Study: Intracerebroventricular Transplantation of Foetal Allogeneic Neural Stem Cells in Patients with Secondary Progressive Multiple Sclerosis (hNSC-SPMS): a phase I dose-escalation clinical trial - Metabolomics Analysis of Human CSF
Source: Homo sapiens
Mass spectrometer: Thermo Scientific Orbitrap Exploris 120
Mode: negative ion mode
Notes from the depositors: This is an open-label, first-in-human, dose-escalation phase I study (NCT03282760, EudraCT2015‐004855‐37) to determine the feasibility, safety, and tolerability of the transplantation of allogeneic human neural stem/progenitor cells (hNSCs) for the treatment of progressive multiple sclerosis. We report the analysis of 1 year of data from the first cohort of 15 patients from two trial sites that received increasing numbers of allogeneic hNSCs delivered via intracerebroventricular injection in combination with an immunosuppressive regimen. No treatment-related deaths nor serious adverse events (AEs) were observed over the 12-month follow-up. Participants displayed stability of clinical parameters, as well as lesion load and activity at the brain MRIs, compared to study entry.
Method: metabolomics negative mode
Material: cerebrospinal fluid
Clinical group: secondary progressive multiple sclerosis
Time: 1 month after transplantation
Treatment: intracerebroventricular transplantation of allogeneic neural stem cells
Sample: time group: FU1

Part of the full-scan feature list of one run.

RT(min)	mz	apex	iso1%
2.97	147.0187	7.4e4	-
2.97	84.9512	6.8e4	-
2.97	71.0139	6.8e4	-
2.98	955.1212	1.3e5	-
2.98	225.0077	1.2e5	-
2.98	299.0808	1.1e5	-
2.98	340.2033	9.0e4	-
2.98	375.0246	7.3e4	-
2.98	872.1448	7.1e4	-
2.98	317.0722	6.7e4	-
2.98	141.0169	9.8e5	-
2.98	155.0018	4.4e5	-
2.98	374.0440	3.6e5	-
2.98	375.0420	2.9e5	-
2.98	179.0350	9.7e4	-
2.98	418.3440	8.8e4	-
2.98	707.0763	8.7e4	-
2.98	709.0734	8.6e4	-
2.98	835.1323	7.5e4	-
2.98	222.1248	7.0e4	-
2.98	353.2003	6.7e4	-
2.99	445.0847	4.9e5	32
2.99	653.1435	1.8e5	-
2.99	392.3094	1.7e5	-
2.99	587.1069	1.1e5	-
2.99	463.0956	1.1e5	-
2.99	300.0259	1.1e5	-
2.99	519.1038	1.0e5	-
2.99	279.1636	9.4e4	-
2.99	708.0772	9.0e4	-
2.99	167.0202	8.8e4	-
2.99	138.8602	8.4e4	-
2.99	876.5049	8.2e4	-
2.99	371.0659	1.1e6	25
2.99	721.1282	9.8e5	47
2.99	748.1462	3.3e5	-
2.99	731.1567	2.1e5	54
2.99	954.1231	1.8e5	-
2.99	751.1450	8.8e4	-
2.99	774.2048	8.6e4	-
2.99	349.0551	7.7e4	-
2.99	803.0861	6.7e4	-
3.00	415.3065	1.0e6	28
3.00	391.2621	3.6e5	-
3.00	136.8632	2.5e5	-
3.00	401.2907	2.4e5	31
3.00	209.0127	2.4e5	-
3.00	393.2590	1.4e5	-
3.00	431.0689	1.1e5	-
3.00	160.0377	1.0e5	-
3.00	871.1438	8.3e4	-
3.00	507.0853	8.1e4	-
3.00	214.8594	7.5e4	-
3.00	589.1040	6.3e4	-
3.00	797.1656	1.1e5	40
3.00	828.5755	6.6e4	-
3.00	126.9050	5.7e5	-
3.00	267.2330	5.1e5	17
3.00	726.1780	1.9e5	68
3.00	357.0140	1.3e5	-
3.00	809.1629	1.2e5	-
3.00	161.9136	1.1e5	-
3.00	772.1864	9.3e4	-
3.00	146.0346	8.2e4	-
3.00	783.0730	7.7e4	-
3.00	372.1202	6.4e4	-
3.01	801.1079	5.7e5	69
3.01	953.1222	2.1e5	-
3.01	314.0826	1.9e5	-
3.01	773.2042	1.5e5	-
3.01	125.9003	1.3e5	-
3.01	654.1439	1.2e5	-
3.01	66.0098	9.2e4	-
3.01	775.2022	8.4e4	-
3.01	281.2486	8.2e4	-
3.01	392.2653	7.7e4	-
3.01	329.2883	7.4e4	-
3.01	255.0878	7.0e4	-
3.01	811.1616	6.7e4	-
3.01	771.1876	6.7e4	-
3.01	418.3256	6.5e4	-
3.01	116.9724	1.1e5	-
3.02	403.3064	4.9e5	24
3.02	140.9862	8.2e4	-
3.02	631.0787	7.0e4	-
3.02	875.1433	6.3e4	-
3.02	379.2621	1.7e5	-
3.02	726.1428	1.5e5	-
3.02	93.0206	1.3e5	-
3.02	298.1564	1.1e5	-
3.02	781.0933	9.3e4	-
3.02	886.1095	9.0e4	-
3.02	160.9433	6.9e4	-
3.02	173.0455	6.3e4	-
3.03	857.0929	5.2e5	55
3.03	368.2655	1.9e5	-
3.03	227.2018	8.2e4	-
3.03	820.6013	8.4e4	-
3.04	701.1647	2.0e5	-
3.04	671.1539	6.0e5	58
3.04	603.0859	3.4e5	42
3.04	699.1480	1.9e5	55
3.04	696.1493	1.3e5	-
3.04	579.0418	9.6e4	-
3.05	509.0644	1.1e6	22
3.05	567.0881	6.9e5	42
3.05	78.9189	4.8e5	-
3.05	539.0930	4.8e5	35
3.05	304.9643	3.8e5	-
3.05	727.0743	2.4e5	50
3.05	655.0683	2.3e5	34
3.05	437.0248	2.1e5	-
3.05	725.1258	1.8e5	55
3.05	599.0606	1.6e5	-
3.05	453.0369	1.5e5	-
3.05	702.1651	1.4e5	-
3.05	747.1158	1.3e5	-
3.05	147.0187	7.3e4	-
3.05	80.0017	6.3e4	-
3.05	725.1050	1.0e6	52
3.05	885.1122	1.2e5	-
3.05	125.8991	9.6e4	-
3.06	746.1182	1.5e5	-
3.06	93.0205	1.4e5	-
3.06	341.2697	1.0e5	-
3.06	315.0578	7.3e4	-
3.07	535.1530	1.7e5	-
3.07	661.1254	1.6e5	-
3.07	917.0595	1.5e5	57
3.07	653.0889	1.3e5	-
3.07	897.1538	1.1e5	-
3.07	786.1449	1.0e5	-
3.07	787.1454	9.3e4	-
3.07	735.0958	8.3e4	-
3.07	526.1091	7.7e4	-
3.07	806.1345	1.0e6	64
3.07	707.0765	3.5e5	53
3.07	798.1450	2.0e5	-
3.07	881.0832	2.0e5	81
3.07	956.1205	9.5e4	-
3.07	655.0865	8.9e4	-
3.07	894.1016	8.2e4	87
3.07	713.1101	7.7e4	-
3.07	825.1420	7.0e4	-
3.08	838.1611	2.4e5	85
3.08	523.1335	2.3e5	-
3.08	759.1704	1.7e5	61
3.08	805.0672	1.6e5	-
3.08	581.0497	1.4e5	-
3.08	822.1662	1.4e5	-
3.08	525.1120	9.7e4	-
3.08	753.1256	7.7e4	-
3.08	807.0664	7.6e4	-
3.08	178.0669	6.6e4	-
3.08	723.1078	1.4e6	60
3.08	811.1424	1.2e6	72
3.08	579.0703	4.0e5	51
3.08	750.1269	2.8e5	77
3.08	775.1654	1.3e5	64
3.08	843.5945	6.2e4	-
3.09	795.1474	5.3e5	65
3.09	431.0325	2.5e5	-
3.09	136.8632	2.4e5	-
3.09	799.1429	1.2e5	50
3.09	870.1651	1.1e5	88
3.09	93.0206	1.5e5	-
3.09	868.6069	9.3e4	-
3.09	803.5635	9.0e4	-
3.09	823.1670	8.9e4	-
3.09	741.1606	7.1e4	-
3.09	316.0747	6.8e4	-
3.09	126.9050	6.8e5	-
3.09	524.1116	2.1e5	-
3.10	221.1215	7.0e5	-
3.10	523.0622	2.7e5	-
3.10	425.0710	1.2e5	-
3.10	284.2677	6.6e4	-
3.10	703.1177	6.5e4	70
3.10	132.8679	8.0e5	-
3.10	445.1392	4.7e5	27
3.10	377.2903	1.6e5	-
3.10	783.0913	1.0e5	-
3.10	112.9550	8.2e4	-
3.10	876.5050	6.5e4	-
3.11	857.0932	1.5e6	76
3.11	141.0169	9.0e5	-
3.11	391.3060	8.0e5	-
3.11	91.0220	6.6e5	-
3.11	242.1761	3.8e5	-
3.11	844.6072	3.1e5	-
3.11	884.1122	2.2e5	76
3.11	745.1175	1.8e5	71
3.11	298.0465	1.4e5	-
3.11	535.4025	1.1e5	-
3.11	372.2939	9.0e4	-
3.11	465.3074	9.0e4	-
3.11	149.0608	7.1e4	-
3.11	940.0530	7.0e4	-
3.11	150.0092	6.7e4	-
3.11	939.0527	6.4e4	-
